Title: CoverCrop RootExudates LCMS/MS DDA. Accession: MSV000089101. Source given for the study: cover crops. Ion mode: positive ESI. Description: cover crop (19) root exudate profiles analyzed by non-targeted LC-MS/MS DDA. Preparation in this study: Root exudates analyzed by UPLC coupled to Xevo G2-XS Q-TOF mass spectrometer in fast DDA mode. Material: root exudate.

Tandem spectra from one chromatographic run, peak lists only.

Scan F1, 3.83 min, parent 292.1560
# M/Z, I(rel)
112.1134, 100
246.1887, 87
274.1820, 78
122.0958, 66
188.1532, 53
204.1785, 50
256.1702, 45
275.1891, 40
147.0787, 39
134.0960, 38
247.1872, 38
120.0832, 35
121.0931, 35
210.1388, 34
131.0686, 33
162.0889, 32
163.1334, 31
160.1156, 30

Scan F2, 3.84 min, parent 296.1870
# M/Z, I(rel)
112.1128, 100
278.2113, 29
109.0750, 28
123.0820, 28
112.1217, 23
196.1300, 20
138.0934, 20
279.2033, 19
214.1303, 19
137.1012, 19
105.0794, 17
296.1864, 16
150.1277, 15
279.1174, 15
178.1222, 15
110.0894, 14
139.0787, 14
105.0713, 14

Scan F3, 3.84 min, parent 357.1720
# M/Z, I(rel)
145.0603, 100
123.0818, 93
112.1126, 92
168.1395, 92
137.1012, 32
137.0937, 31
162.0925, 31
212.1326, 29
340.2090, 28
357.1684, 26
95.0867, 26
112.1182, 25
141.0573, 25
240.1087, 25
121.1013, 24
128.0350, 24
173.1115, 24
280.1718, 23

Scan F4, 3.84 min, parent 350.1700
# M/Z, I(rel)
332.1902, 100
332.2211, 63
314.2140, 54
333.2016, 48
123.0821, 44
304.1949, 43
112.1177, 39
226.1620, 39
244.1763, 36
159.1140, 35
333.2203, 34
180.1026, 34
122.0940, 30
290.1793, 26
135.0838, 25
160.1243, 24
164.1129, 24
139.0799, 23

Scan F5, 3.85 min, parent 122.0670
# M/Z, I(rel)
106.0660, 100
107.0737, 58
79.0585, 54
77.0399, 40
107.0514, 31
120.0822, 27
79.0508, 23
80.0591, 13
92.0547, 10
55.0570, 9
77.0445, 8
94.0626, 7
108.0586, 7
80.0459, 7
81.0732, 6
80.0517, 6
93.0691, 5
92.0635, 4

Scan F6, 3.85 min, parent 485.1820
# M/Z, I(rel)
120.0831, 100
217.0967, 96
282.1171, 88
146.0936, 73
182.0811, 71
146.0638, 67
190.1087, 50
190.1164, 49
269.1087, 47
200.0772, 43
442.1658, 40
357.1508, 39
200.0671, 34
384.1414, 33
468.1759, 33
164.0787, 30
156.0826, 30
401.2350, 29

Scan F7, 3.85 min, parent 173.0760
# M/Z, I(rel)
131.0749, 100
130.0644, 84
158.0958, 76
132.0805, 63
130.0749, 28
159.1045, 24
129.0712, 23
158.0719, 21
157.0773, 20
144.0851, 18
103.0594, 18
157.0651, 15
119.0860, 14
115.0573, 14
128.0635, 13
146.0990, 13
105.0691, 12
116.0571, 12

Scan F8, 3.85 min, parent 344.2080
# M/Z, I(rel)
104.1077, 100
109.1029, 67
170.1158, 47
112.1136, 46
344.2085, 28
152.1076, 23
153.0983, 20
247.1078, 18
172.1348, 17
134.1002, 17
104.1159, 17
181.0989, 17
244.1553, 16
326.1697, 15
262.1646, 14
298.1826, 14
136.0738, 14
151.1151, 13

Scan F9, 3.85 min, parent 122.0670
# M/Z, I(rel)
107.0732, 100
106.0671, 89
79.0573, 86
107.0485, 79
77.0370, 72
120.0785, 51
77.0428, 44
106.0729, 26
92.0515, 20
81.0711, 15
107.0549, 14
78.0342, 14
91.0551, 13
120.0858, 13
103.0601, 10
78.0409, 10
90.0484, 10
108.0636, 9

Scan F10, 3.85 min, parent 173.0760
# M/Z, I(rel)
131.0750, 100
158.0980, 74
128.0652, 46
130.0695, 42
129.0718, 42
132.0833, 39
158.0866, 36
115.0563, 34
105.0709, 33
159.1116, 25
130.0609, 23
132.0728, 21
144.0825, 18
116.0622, 16
130.0827, 15
157.0665, 15
143.0901, 15
127.0559, 14

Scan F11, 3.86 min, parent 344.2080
# M/Z, I(rel)
104.1087, 100
109.1017, 72
344.2049, 57
170.1186, 54
112.1121, 54
107.0864, 50
244.1674, 41
256.2239, 30
152.1056, 30
135.0822, 29
244.1553, 28
213.1547, 26
123.0810, 22
146.0981, 21
186.1245, 20
83.0526, 20
112.0756, 19
127.0821, 19

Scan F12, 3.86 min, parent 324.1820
# M/Z, I(rel)
112.1122, 100
306.1830, 49
306.2038, 20
123.0809, 16
243.1396, 13
113.1126, 12
307.2007, 12
111.0460, 11
123.0932, 11
324.1788, 11
288.1695, 11
153.0913, 11
107.0848, 11
135.0832, 10
97.0664, 10
138.0909, 10
146.0611, 10
195.1591, 10

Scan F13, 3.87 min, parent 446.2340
# M/Z, I(rel)
103.0404, 100
446.2386, 93
89.0588, 79
428.2045, 76
87.0443, 64
429.2277, 60
392.2178, 55
144.0817, 50
103.0485, 49
259.1635, 49
177.1174, 46
386.6927, 40
201.1327, 36
123.0837, 34
315.2041, 34
218.1771, 34
134.1049, 34
173.1338, 33

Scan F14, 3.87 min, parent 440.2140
# M/Z, I(rel)
203.0807, 100
120.0837, 61
184.0794, 48
422.2453, 37
327.1436, 33
176.0973, 29
423.2258, 28
137.1077, 21
132.0813, 18
171.0790, 18
318.1706, 17
106.0721, 16
165.0561, 15
263.1190, 15
125.1018, 14
422.2053, 13
169.1028, 13
104.1078, 13

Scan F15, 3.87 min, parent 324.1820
# M/Z, I(rel)
112.1140, 100
306.1870, 60
307.2069, 23
195.1046, 18
137.0954, 14
123.0788, 14
123.0869, 12
109.0666, 12
164.1091, 11
121.0983, 11
289.1925, 9
262.1958, 9
138.0958, 9
236.1409, 9
122.1002, 9
270.2240, 8
307.1860, 8
146.0570, 8

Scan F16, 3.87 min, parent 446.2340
# M/Z, I(rel)
446.2365, 100
133.0903, 56
429.2901, 46
112.1166, 44
390.2365, 44
384.2571, 43
89.0608, 43
163.0786, 43
135.0869, 43
109.0659, 39
147.0707, 37
430.2199, 35
110.0732, 33
428.2021, 33
115.0732, 32
229.0983, 32
299.1229, 31
103.0380, 31

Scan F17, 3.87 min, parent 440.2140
# M/Z, I(rel)
120.0823, 100
203.0775, 83
203.0914, 69
136.0769, 53
184.0705, 53
104.1040, 34
423.2231, 33
184.0798, 33
308.1527, 32
303.1060, 31
423.1734, 29
165.0523, 28
327.1480, 26
146.0569, 25
422.1991, 25
202.1635, 24
239.1116, 24
177.0901, 23

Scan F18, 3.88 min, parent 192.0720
# M/Z, I(rel)
150.0917, 100
149.0845, 46
134.0615, 46
108.0805, 37
107.0737, 23
106.0661, 14
174.0936, 8
151.0944, 6
132.0815, 5
109.0892, 3
117.0573, 2

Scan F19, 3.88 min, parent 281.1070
# M/Z, I(rel)
112.1129, 100
107.0889, 42
263.1837, 40
153.1010, 30
97.0710, 30
190.1374, 25
123.0854, 25
139.0897, 25
109.0644, 23
133.1045, 23
123.0772, 22
193.1204, 22
165.0930, 21
111.0830, 20
149.0251, 20
239.0939, 20
121.0747, 20
182.1489, 20

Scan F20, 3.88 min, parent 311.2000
# M/Z, I(rel)
112.1134, 100
220.1445, 87
293.2241, 60
154.1230, 34
220.1542, 26
96.0831, 25
192.1493, 25
214.1221, 17
136.0867, 11
123.0832, 11
135.0806, 10
136.0763, 10
214.1337, 9
293.1813, 9
109.0733, 9
122.0968, 9
154.0897, 9
265.1396, 8

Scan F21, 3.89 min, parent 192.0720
# M/Z, I(rel)
150.0912, 100
149.0848, 54
134.0604, 52
108.0811, 40
107.0741, 29
106.0666, 12
174.0932, 8
151.0964, 7
109.0846, 3
132.0796, 3
135.0688, 2

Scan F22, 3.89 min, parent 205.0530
# M/Z, I(rel)
124.0787, 100
105.0716, 79
91.0529, 54
123.0927, 47
123.1059, 44
115.0558, 41
129.0680, 38
117.0715, 38
128.0655, 37
116.0626, 33
145.1024, 30
118.0695, 29
148.1119, 28
131.0844, 26
135.0822, 26
146.0987, 26
135.0906, 26
96.0822, 24

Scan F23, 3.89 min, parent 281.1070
# M/Z, I(rel)
112.1118, 100
95.0873, 74
199.1157, 54
139.0892, 52
121.0771, 52
123.0791, 51
190.1376, 50
112.1168, 47
203.1573, 43
148.1146, 41
250.1327, 39
137.1035, 37
164.1140, 36
264.1657, 35
119.0856, 35
183.1080, 35
113.0627, 33
200.1296, 33

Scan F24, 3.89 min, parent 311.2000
# M/Z, I(rel)
220.1462, 100
112.1125, 69
293.2228, 47
214.1239, 31
154.1242, 29
206.1186, 19
192.1496, 15
154.0845, 15
139.0787, 14
122.0735, 13
123.0844, 13
96.0793, 12
251.1349, 11
252.1221, 10
135.0842, 10
265.1407, 10
136.0749, 10
120.0801, 9

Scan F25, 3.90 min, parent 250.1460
# M/Z, I(rel)
168.1017, 100
122.0973, 85
204.1755, 37
110.0974, 27
135.1042, 21
123.0900, 19
151.0865, 19
134.0981, 18
109.0779, 15
168.1365, 13
121.0897, 11
107.0758, 10
169.0996, 9
162.1321, 9
123.1040, 7
232.1781, 7
121.0955, 6
109.1001, 6

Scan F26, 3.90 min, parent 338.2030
# M/Z, I(rel)
135.0800, 100
181.0863, 97
112.1116, 93
321.2168, 78
152.1499, 59
192.1752, 58
110.0965, 55
147.0851, 54
320.2215, 52
321.1599, 51
123.0795, 51
165.0963, 49
238.1451, 46
321.2305, 46
107.0875, 45
280.1356, 45
292.1718, 43
204.1489, 43

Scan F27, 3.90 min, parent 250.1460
# M/Z, I(rel)
168.1030, 100
122.0975, 96
204.1758, 49
168.1403, 43
110.0980, 34
135.1065, 30
151.0847, 20
151.0938, 19
232.1708, 16
109.0739, 11
169.1045, 11
109.0836, 11
123.0894, 11
121.1038, 10
162.1272, 10
121.0936, 9
150.0900, 8
93.0719, 8

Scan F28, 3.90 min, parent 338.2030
# M/Z, I(rel)
112.1130, 100
181.0869, 40
123.0842, 32
320.2189, 26
135.0813, 26
98.1004, 25
152.1461, 24
192.1752, 22
156.1356, 20
238.1486, 19
293.1369, 18
137.1011, 17
162.0952, 16
321.2157, 15
281.1421, 15
210.1157, 15
84.0879, 14
169.0941, 14

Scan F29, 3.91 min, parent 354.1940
# M/Z, I(rel)
112.1140, 100
354.1978, 41
123.0866, 33
211.0931, 23
199.1049, 21
123.0776, 17
95.0914, 16
191.1169, 15
114.0970, 15
197.0856, 14
107.0869, 13
109.0661, 13
253.1457, 12
336.2117, 12
121.1024, 12
138.0982, 12
109.0997, 12
337.2424, 12

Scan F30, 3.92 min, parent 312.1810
# M/Z, I(rel)
139.0775, 100
112.1133, 40
298.0502, 16
97.0665, 15
112.1068, 15
214.1252, 14
294.2135, 13
266.1403, 13
199.1037, 12
145.1029, 12
153.0904, 11
109.1021, 11
253.2283, 11
151.0414, 11
136.0806, 10
123.0871, 10
170.0961, 9
149.0993, 9

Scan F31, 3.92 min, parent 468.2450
# M/Z, I(rel)
369.1653, 100
248.1298, 80
292.1919, 35
195.1028, 31
189.0911, 23
145.0633, 18
193.0919, 16
114.0580, 15
98.1002, 14
450.2652, 14
451.2657, 13
450.2513, 12
126.1308, 12
149.0966, 11
450.2860, 11
301.1606, 11
110.0724, 10
183.0798, 10

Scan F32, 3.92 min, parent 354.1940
# M/Z, I(rel)
112.1126, 100
123.0800, 26
354.1897, 21
336.2198, 12
212.1357, 11
130.0530, 10
253.1422, 10
111.0783, 10
197.0805, 9
128.0705, 9
337.1989, 9
216.1213, 9
138.0921, 8
225.1139, 8
182.1188, 8
266.1427, 8
133.1019, 8
193.1333, 7

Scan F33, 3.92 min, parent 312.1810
# M/Z, I(rel)
139.0750, 100
112.1114, 92
112.1181, 53
294.2071, 34
123.0824, 33
95.0930, 30
165.1002, 29
214.1217, 27
158.0826, 27
157.0997, 23
154.1231, 22
214.1344, 22
108.0806, 22
194.1232, 20
137.1013, 19
137.0912, 17
161.0997, 15
203.1792, 14

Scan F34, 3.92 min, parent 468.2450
# M/Z, I(rel)
468.2454, 100
369.1664, 98
451.2816, 50
248.1293, 46
450.2646, 40
126.1254, 35
195.1129, 35
177.0926, 33
450.2489, 29
248.1177, 28
299.1364, 27
280.1591, 26
450.1524, 26
207.0714, 23
195.1021, 23
210.1195, 22
432.2315, 22
137.0963, 22

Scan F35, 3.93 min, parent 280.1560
# M/Z, I(rel)
112.1141, 100
123.0809, 62
109.0666, 45
111.0452, 43
169.0861, 36
151.0771, 24
222.1868, 9
83.0892, 8
81.0702, 8
262.2207, 7
122.0976, 7
137.1131, 6
124.0827, 6
163.1217, 5
137.0714, 5
202.0470, 5
93.0732, 5
280.1555, 5

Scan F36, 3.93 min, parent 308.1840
# M/Z, I(rel)
146.0604, 100
122.0977, 67
192.1788, 54
110.1009, 37
118.0656, 32
110.0940, 27
188.0753, 15
144.0814, 14
227.1435, 12
262.1841, 11
290.2103, 11
291.2201, 11
290.1813, 10
123.0847, 9
112.1118, 9
291.1750, 8
263.1721, 8
124.0892, 7

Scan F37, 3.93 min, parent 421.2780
# M/Z, I(rel)
126.1284, 100
112.1130, 50
292.1927, 20
127.1337, 12
404.2355, 9
100.1124, 7
421.2768, 6
322.2053, 6
139.0818, 5
193.0851, 5
307.2109, 5
109.1054, 5
403.2977, 5
181.0982, 5
349.1841, 4
137.0997, 4
320.1995, 4
151.1097, 4

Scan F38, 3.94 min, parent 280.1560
# M/Z, I(rel)
112.1128, 100
123.0808, 49
111.0452, 42
109.0672, 36
169.0848, 31
151.0762, 20
155.0811, 7
83.0852, 7
113.1148, 7
262.2208, 6
263.2100, 6
119.0917, 5
202.0517, 5
181.1334, 5
122.0969, 5
198.1169, 5
81.0708, 4
137.1024, 4

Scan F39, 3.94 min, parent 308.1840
# M/Z, I(rel)
110.0965, 100
146.0617, 94
192.1775, 75
118.0666, 62
122.1000, 32
122.0939, 32
144.0819, 31
134.0963, 29
227.1483, 24
112.1151, 22
123.0849, 18
290.2094, 18
121.0899, 15
190.1598, 15
93.0697, 14
291.2137, 13
117.0571, 12
130.0537, 11

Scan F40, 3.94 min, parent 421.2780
# M/Z, I(rel)
126.1279, 100
112.1133, 57
404.2537, 21
404.2252, 20
403.2353, 16
292.1953, 16
114.0630, 12
386.2459, 12
112.1233, 10
403.3022, 9
144.0822, 9
123.0937, 9
159.1147, 8
307.1679, 8
362.2000, 7
310.1853, 7
127.1296, 7
292.1777, 7

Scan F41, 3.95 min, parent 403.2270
# M/Z, I(rel)
371.2302, 100
270.1837, 82
234.1610, 28
372.2370, 16
271.1852, 9
252.1693, 8
302.2077, 8
123.0791, 6
126.1297, 6
252.1879, 6
110.0729, 6
116.0813, 6
128.0847, 5
254.1881, 5
96.0550, 5
206.1646, 5
372.2222, 5
100.1107, 4

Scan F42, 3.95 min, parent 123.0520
# M/Z, I(rel)
107.0514, 100
77.0399, 90
108.0587, 67
79.0521, 57
67.0583, 32
106.0645, 27
108.0514, 19
80.0599, 19
106.0689, 13
91.0533, 12
81.0698, 12
105.0701, 11
108.0793, 10
90.0431, 9
103.0570, 8
80.0484, 8
78.0394, 8
95.0889, 6

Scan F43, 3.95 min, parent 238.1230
# M/Z, I(rel)
122.0680, 100
109.0650, 77
192.1490, 76
110.0714, 69
122.0787, 64
220.1511, 47
136.0871, 47
220.1402, 36
123.0761, 21
221.1590, 21
220.1644, 20
105.0692, 19
160.1148, 16
135.0880, 16
94.0707, 14
139.0973, 14
137.1022, 13
146.0968, 13

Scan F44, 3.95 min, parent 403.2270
# M/Z, I(rel)
371.2285, 100
270.1812, 84
234.1643, 32
372.2388, 12
252.1721, 11
212.1677, 9
112.1135, 8
403.2245, 8
123.0793, 7
116.0818, 6
254.1861, 6
96.0557, 5
206.1657, 5
327.2412, 5
121.1009, 5
252.1928, 5
96.0604, 5
284.1991, 5

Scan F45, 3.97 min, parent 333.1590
# M/Z, I(rel)
316.1972, 100
252.1591, 58
316.1853, 56
298.1772, 50
176.1083, 41
232.1644, 40
288.1917, 38
242.1573, 36
271.1577, 36
161.1021, 35
178.0868, 34
252.1242, 34
315.1742, 33
111.0874, 33
135.0809, 33
162.0926, 30
83.0537, 29
123.0922, 29

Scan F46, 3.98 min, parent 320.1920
# M/Z, I(rel)
238.1448, 100
110.0969, 69
192.1751, 17
101.0606, 14
239.1469, 13
192.1392, 10
180.1014, 8
123.0798, 6
111.1009, 5
302.2084, 4
220.1398, 4
303.2178, 3
123.0878, 3
109.0924, 3
274.2154, 3
101.0674, 3
109.0855, 3
191.1664, 3

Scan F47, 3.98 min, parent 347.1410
# M/Z, I(rel)
330.2077, 100
289.1648, 68
147.0820, 40
330.2252, 36
122.0955, 31
266.1378, 30
214.1044, 28
109.1010, 26
162.1280, 26
265.1278, 26
204.1401, 25
123.0790, 25
329.1885, 25
122.1031, 25
289.1543, 25
318.2042, 22
220.1356, 22
142.0932, 22

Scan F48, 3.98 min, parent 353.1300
# M/Z, I(rel)
112.1124, 100
265.1424, 42
209.0774, 28
136.0804, 26
336.2176, 24
107.0856, 24
201.1032, 20
178.1227, 20
335.1975, 20
291.1593, 19
212.1319, 18
105.0721, 17
93.0720, 17
353.1266, 17
109.0650, 15
293.1717, 15
191.1166, 14
265.1583, 14

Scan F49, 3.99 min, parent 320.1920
# M/Z, I(rel)
238.1447, 100
110.0975, 78
101.0604, 17
123.0809, 11
192.1742, 9
239.1459, 9
192.1411, 8
302.2125, 8
320.1942, 7
123.0889, 6
94.0654, 6
274.2190, 6
180.1020, 5
302.1873, 5
262.1793, 5
244.1801, 5
130.0535, 5
238.1095, 4

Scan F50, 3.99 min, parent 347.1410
# M/Z, I(rel)
330.1747, 100
330.2080, 92
123.0820, 88
248.1320, 84
164.0780, 82
109.1028, 78
122.0965, 78
289.1660, 75
134.0967, 65
201.0981, 57
214.1574, 51
286.2182, 50
83.0852, 49
329.1940, 49
302.2121, 48
123.1151, 47
164.1061, 47
260.1784, 46

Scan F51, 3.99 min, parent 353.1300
# M/Z, I(rel)
112.1107, 100
112.1181, 65
265.1391, 61
209.0782, 59
123.0834, 41
336.2325, 33
91.0560, 25
201.1011, 25
93.0685, 24
193.0925, 24
179.0742, 23
166.1222, 23
256.1433, 20
151.0779, 20
149.1006, 20
305.2558, 19
291.1676, 18
114.0548, 18

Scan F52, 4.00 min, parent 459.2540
# M/Z, I(rel)
133.0892, 100
89.0589, 68
459.2488, 40
442.2436, 27
442.1869, 21
283.1645, 19
312.2020, 17
116.0686, 16
87.0532, 16
441.2069, 16
177.1164, 15
441.2642, 15
89.0667, 14
291.6779, 14
214.1316, 14
145.0594, 14
364.1826, 14
217.1319, 13

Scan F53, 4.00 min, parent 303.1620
# M/Z, I(rel)
83.0855, 100
286.1826, 74
123.0856, 49
120.0824, 36
258.1866, 30
101.0980, 22
84.0475, 21
148.0862, 19
137.1093, 19
134.0950, 17
120.0902, 16
179.1195, 16
148.1082, 16
123.0758, 15
221.1295, 15
160.1061, 15
246.1872, 15
159.1265, 15

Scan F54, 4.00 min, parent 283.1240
# M/Z, I(rel)
112.1126, 100
113.1198, 21
160.9909, 18
122.0990, 17
83.0901, 14
111.0764, 14
126.0920, 12
283.1221, 12
138.1331, 12
139.0764, 12
135.0811, 12
83.0846, 11
98.1029, 11
169.0940, 11
224.1347, 10
112.0883, 10
266.1882, 10
120.0845, 10

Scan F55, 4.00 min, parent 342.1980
# M/Z, I(rel)
112.1125, 100
215.9914, 36
123.0816, 36
176.0686, 32
324.2154, 28
165.0604, 27
112.1205, 27
115.0774, 26
144.0686, 20
113.1185, 18
109.0999, 18
97.0646, 18
70.0682, 17
208.1029, 17
137.0622, 17
125.0983, 16
135.0858, 16
259.1445, 15

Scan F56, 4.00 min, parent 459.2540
# M/Z, I(rel)
89.0603, 100
133.0878, 61
225.1208, 14
145.0604, 11
112.1164, 9
87.0457, 9
179.1083, 9
109.0700, 9
360.2110, 9
363.1078, 8
441.2106, 8
209.1217, 8
169.0893, 8
187.1078, 8
143.0776, 7
114.0624, 7
281.1428, 7
177.0961, 7

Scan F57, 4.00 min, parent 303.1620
# M/Z, I(rel)
83.0865, 100
286.1819, 40
123.0818, 27
120.0790, 26
147.1038, 23
188.1418, 21
120.0884, 21
148.1117, 21
159.1078, 19
216.1768, 18
97.1033, 18
152.1044, 16
204.1424, 16
134.0940, 16
137.1077, 16
258.1893, 16
164.1116, 15
162.0996, 15

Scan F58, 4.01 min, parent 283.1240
# M/Z, I(rel)
112.1136, 100
113.1176, 35
111.0792, 33
242.1537, 29
133.0997, 24
172.1135, 24
123.0817, 22
154.0919, 18
121.1034, 17
105.0722, 17
227.1164, 17
107.0867, 16
120.0877, 16
179.1142, 16
125.0958, 16
112.0821, 14
120.0783, 14
201.1082, 12

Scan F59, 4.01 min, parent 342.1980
# M/Z, I(rel)
112.1126, 100
342.2005, 83
107.0892, 50
268.1887, 37
109.0691, 34
123.0800, 32
325.1710, 31
179.1166, 29
324.1955, 22
324.2172, 22
177.0871, 21
83.0895, 20
91.0570, 20
135.0794, 20
97.0663, 19
182.1210, 19
113.1170, 19
113.0692, 19

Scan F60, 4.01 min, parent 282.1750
# M/Z, I(rel)
112.1127, 100
111.0813, 29
153.0939, 17
83.0854, 7
200.1307, 6
113.1159, 5
125.0984, 5
113.0583, 4
113.0654, 4
171.1038, 4
72.0451, 3
107.0899, 3
125.0922, 3
112.0817, 3
93.0738, 2
223.1340, 2

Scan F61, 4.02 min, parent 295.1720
# M/Z, I(rel)
249.1980, 100
167.1180, 72
112.1137, 48
109.0779, 45
195.1128, 22
213.1245, 18
278.2124, 17
277.1985, 16
250.2034, 15
191.1596, 12
177.1028, 10
178.1223, 9
149.1082, 8
119.0879, 8
161.0984, 6
95.0627, 6
110.0812, 6
259.1963, 6

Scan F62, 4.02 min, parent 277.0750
# M/Z, I(rel)
112.1109, 100
150.0929, 92
260.2009, 65
136.0776, 62
178.1294, 59
149.1036, 52
195.1122, 43
134.0950, 43
146.0954, 39
178.0874, 39
122.0611, 39
259.1845, 38
123.0766, 37
224.1418, 36
109.1061, 36
119.0887, 35
260.2146, 34
107.0896, 33

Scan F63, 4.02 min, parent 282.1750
# M/Z, I(rel)
112.1124, 100
111.0811, 33
153.0935, 23
125.0963, 5
83.0861, 5
200.1292, 5
171.1038, 4
113.1161, 3
113.0573, 3
154.0881, 3
112.0864, 2

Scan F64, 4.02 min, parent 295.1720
# M/Z, I(rel)
249.1988, 100
167.1187, 88
112.1129, 71
109.0764, 50
213.1234, 28
195.1141, 22
250.2025, 20
191.1590, 19
179.1098, 15
237.1131, 14
277.1892, 13
178.1250, 13
177.1092, 12
278.2157, 11
109.0658, 11
177.0992, 10
149.1100, 9
109.1013, 8

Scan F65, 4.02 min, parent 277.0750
# M/Z, I(rel)
150.0960, 100
260.2037, 60
218.1642, 55
112.1114, 50
122.0986, 43
149.1161, 39
177.1058, 38
160.1130, 32
134.0998, 29
196.1340, 28
195.1120, 27
149.1044, 26
201.0485, 24
164.1080, 23
123.0796, 23
195.1226, 22
148.0709, 20
121.1008, 19

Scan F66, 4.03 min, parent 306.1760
# M/Z, I(rel)
260.2034, 100
288.2022, 79
289.1958, 63
112.1107, 44
134.0965, 42
225.1323, 41
244.2109, 39
206.1162, 38
149.0962, 37
218.1963, 37
178.1222, 37
148.1198, 36
176.1204, 35
246.1566, 33
270.1840, 32
247.1571, 32
261.2125, 31
123.0904, 31

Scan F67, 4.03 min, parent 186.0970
# M/Z, I(rel)
171.1054, 100
129.0700, 25
130.0765, 21
170.0995, 15
115.0563, 12
105.0700, 12
128.0625, 11
117.0695, 9
156.0794, 8
172.1046, 8
130.0861, 6
91.0579, 5
143.0841, 5
144.0934, 5
156.0907, 5
144.0866, 4
145.1038, 4
157.1007, 4

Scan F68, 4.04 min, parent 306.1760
# M/Z, I(rel)
288.1968, 100
224.1317, 82
164.1101, 77
134.0984, 73
112.1120, 66
260.1972, 51
260.2087, 49
121.0870, 49
136.1165, 45
288.1696, 44
160.1180, 35
224.1222, 35
123.0830, 34
206.1191, 31
261.1991, 31
204.1749, 31
107.0824, 30
135.0851, 29

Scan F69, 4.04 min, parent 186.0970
# M/Z, I(rel)
171.1051, 100
129.0698, 30
170.0990, 29
130.0785, 27
105.0705, 22
115.0549, 17
145.0998, 16
156.0800, 12
143.0861, 12
128.0671, 11
184.1191, 9
128.0592, 7
117.0698, 7
172.1065, 6
172.1148, 5
144.0782, 5
131.0779, 5
144.0901, 5

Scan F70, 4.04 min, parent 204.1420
# M/Z, I(rel)
122.0976, 100
107.0746, 11
106.0641, 9
123.0984, 8
131.0850, 7
132.0864, 7
160.1132, 6
107.0785, 6
105.0688, 6
144.0910, 6
117.0683, 5
91.0589, 5
119.0853, 5
129.0697, 5
134.0977, 5
79.0536, 4
121.0873, 4
146.0922, 4

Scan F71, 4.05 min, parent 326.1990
# M/Z, I(rel)
112.1121, 100
121.1022, 7
83.0872, 7
265.1559, 6
123.0797, 6
113.1167, 5
163.1111, 4
291.2082, 4
156.1367, 4
110.0929, 4
113.0647, 4
309.2194, 4
237.1595, 4
226.1402, 4
173.0981, 4
83.0832, 4
151.1110, 3
244.0730, 3

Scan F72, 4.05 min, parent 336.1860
# M/Z, I(rel)
112.1142, 100
120.0801, 76
318.2080, 65
95.0586, 43
120.0905, 35
123.0865, 34
319.2456, 31
190.1254, 30
152.1450, 29
139.0763, 28
137.0990, 27
99.0437, 26
295.1231, 26
277.1960, 24
318.1806, 24
254.1779, 23
97.0643, 23
139.0834, 23

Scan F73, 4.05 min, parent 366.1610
# M/Z, I(rel)
348.1807, 100
105.0358, 88
173.1286, 78
112.1152, 76
348.2174, 67
348.1972, 53
144.0651, 49
178.1231, 48
279.1588, 45
96.0442, 43
123.0841, 37
349.1682, 35
223.1017, 31
135.0815, 31
349.2171, 30
366.1656, 30
348.2729, 29
349.1920, 26

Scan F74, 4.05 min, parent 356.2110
# M/Z, I(rel)
112.1140, 100
104.1065, 21
93.0716, 12
211.0961, 12
204.1099, 11
234.1580, 10
121.0999, 10
111.0824, 10
124.0826, 9
181.0871, 9
210.1453, 9
137.0927, 9
151.0747, 9
311.1891, 9
133.1031, 8
113.1162, 8
165.0998, 8
136.0731, 8
